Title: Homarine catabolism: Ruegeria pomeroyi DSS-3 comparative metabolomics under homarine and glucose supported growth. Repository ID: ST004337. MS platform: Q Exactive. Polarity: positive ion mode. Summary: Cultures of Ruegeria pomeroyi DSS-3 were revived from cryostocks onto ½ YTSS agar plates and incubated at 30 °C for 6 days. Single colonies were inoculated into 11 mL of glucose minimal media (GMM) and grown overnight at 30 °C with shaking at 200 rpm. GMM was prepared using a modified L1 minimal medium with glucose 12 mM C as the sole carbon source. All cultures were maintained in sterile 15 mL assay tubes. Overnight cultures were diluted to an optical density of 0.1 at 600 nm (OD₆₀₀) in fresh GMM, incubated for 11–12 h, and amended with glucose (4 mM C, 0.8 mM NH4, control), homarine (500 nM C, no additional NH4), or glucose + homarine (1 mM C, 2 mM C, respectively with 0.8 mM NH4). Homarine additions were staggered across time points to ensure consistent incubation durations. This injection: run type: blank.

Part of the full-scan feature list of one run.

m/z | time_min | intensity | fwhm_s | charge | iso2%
185.173 | 3.59 | 2.5e4 | 52 | - | -
224.075 | 3.60 | 7.6e4 | 21 | - | -
154.080 | 3.60 | 7.3e4 | 20 | - | -
172.091 | 3.65 | 1.1e5 | 19 | 1 | -
124.039 | 3.65 | 9.4e4 | 30 | - | -
383.218 | 3.65 | 1.7e4 | 27 | - | -
182.190 | 3.65 | 1.7e4 | 24 | - | -
231.985 | 3.66 | 4.0e4 | 21 | - | -
242.086 | 3.66 | 3.0e4 | 23 | - | -
277.095 | 3.66 | 2.9e4 | 65 | - | -
98.097 | 3.66 | 1.7e4 | 128 | - | -
174.185 | 3.68 | 2.1e4 | 95 | - | -
218.937 | 3.68 | 1.9e4 | 40 | - | -
324.103 | 3.68 | 1.8e4 | 54 | - | -
142.117 | 3.68 | 1.7e4 | 60 | - | -
134.060 | 3.70 | 6.2e4 | 11 | - | -
103.051 | 3.70 | 6.1e4 | 15 | - | -
173.100 | 3.70 | 4.5e4 | 12 | - | -
340.268 | 3.70 | 1.8e4 | 99 | - | -
140.959 | 3.70 | 1.7e4 | 28 | - | -
286.238 | 3.70 | 1.6e4 | 17 | - | -
78.956 | 3.71 | 1.8e4 | 36 | - | -
225.071 | 3.73 | 2.9e4 | 19 | - | -
182.048 | 3.74 | 1.7e4 | 122 | - | -
126.066 | 3.76 | 1.8e5 | 4 | - | -
111.092 | 3.76 | 1.6e5 | 4 | - | -
113.071 | 3.76 | 1.5e5 | 4 | - | -
109.076 | 3.76 | 1.4e5 | 4 | - | -
152.082 | 3.76 | 1.4e5 | 4 | - | -
125.071 | 3.76 | 1.4e5 | 4 | - | -
85.077 | 3.76 | 1.4e5 | 4 | - | -
156.077 | 3.76 | 1.4e5 | 6 | - | -
138.066 | 3.76 | 1.3e5 | 4 | - | -
114.066 | 3.76 | 1.2e5 | 4 | - | -
128.082 | 3.76 | 1.2e5 | 4 | - | -
126.103 | 3.76 | 1.1e5 | 5 | - | -
108.056 | 3.76 | 1.1e5 | 6 | - | -
141.066 | 3.76 | 9.9e4 | 17 | - | -
127.087 | 3.76 | 8.8e4 | 4 | - | -
117.066 | 3.76 | 8.7e4 | 4 | - | -
